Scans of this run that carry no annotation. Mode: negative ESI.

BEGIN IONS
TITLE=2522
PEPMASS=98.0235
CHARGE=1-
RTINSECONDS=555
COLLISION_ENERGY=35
98.024 100
95.979 4
91.926 4
END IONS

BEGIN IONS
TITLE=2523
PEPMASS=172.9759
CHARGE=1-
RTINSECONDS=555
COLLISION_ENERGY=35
132.983 100
172.976 79
74.993 46
154.947 45
132.056 21
90.970 14
154.959 8
146.035 7
91.029 6
65.013 6
119.024 5
106.040 5
146.071 4
80.915 4
END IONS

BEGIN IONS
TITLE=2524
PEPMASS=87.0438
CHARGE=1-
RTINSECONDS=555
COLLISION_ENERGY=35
87.044 100
66.607 5
79.089 5
77.636 4
77.818 4
66.448 4
66.527 4
53.800 4
57.791 4
END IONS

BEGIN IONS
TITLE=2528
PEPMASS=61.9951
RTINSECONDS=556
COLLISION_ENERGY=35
61.987 100
61.995 25
END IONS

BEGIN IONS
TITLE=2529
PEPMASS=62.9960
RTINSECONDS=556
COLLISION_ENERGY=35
62.996 100
END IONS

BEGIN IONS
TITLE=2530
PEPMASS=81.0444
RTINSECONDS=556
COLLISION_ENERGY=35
80.916 100
END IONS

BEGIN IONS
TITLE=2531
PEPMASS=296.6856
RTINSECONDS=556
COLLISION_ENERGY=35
296.687 100
80.916 40
78.918 32
180.826 1
194.899 1
192.972 1
217.770 1
END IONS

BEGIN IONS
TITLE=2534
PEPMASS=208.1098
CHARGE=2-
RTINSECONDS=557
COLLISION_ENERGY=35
208.110 100
357.207 23
80.916 11
199.104 5
358.211 5
313.217 4
301.218 3
226.852 3
339.197 3
398.210 3
149.918 2
115.002 2
57.072 2
141.045 2
END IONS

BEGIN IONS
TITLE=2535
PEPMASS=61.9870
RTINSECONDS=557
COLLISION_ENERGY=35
61.987 100
61.995 24
END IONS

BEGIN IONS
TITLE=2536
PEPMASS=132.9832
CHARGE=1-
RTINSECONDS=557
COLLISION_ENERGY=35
132.983 100
93.000 10
74.993 7
74.990 3
65.013 2
91.029 2
106.040 2
92.024 1
67.029 1
83.118 1
END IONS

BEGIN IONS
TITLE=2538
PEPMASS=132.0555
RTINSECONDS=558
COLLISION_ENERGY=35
91.029 100
132.056 80
67.029 58
105.045 24
81.045 19
93.000 10
74.993 10
77.013 8
65.013 8
83.061 4
52.904 4
85.105 4
102.055 4
END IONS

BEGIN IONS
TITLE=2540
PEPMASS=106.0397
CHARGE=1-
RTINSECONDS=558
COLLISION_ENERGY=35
106.040 100
65.013 14
64.018 9
59.995 5
79.029 1
END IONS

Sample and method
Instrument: Q Exactive
Preparation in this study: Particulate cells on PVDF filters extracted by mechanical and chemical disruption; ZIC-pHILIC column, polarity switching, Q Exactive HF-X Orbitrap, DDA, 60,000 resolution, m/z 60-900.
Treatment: 13C7,15N-labelled homarine
Latitude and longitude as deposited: 48.15 N, 123.01 W
Material: marine particulate matter on filter
Dose: 90 nM
Time: 0 hours
Setting: Puget Sound seawater, 8 m depth, summer
Method: HILIC negative mode DDA
Title: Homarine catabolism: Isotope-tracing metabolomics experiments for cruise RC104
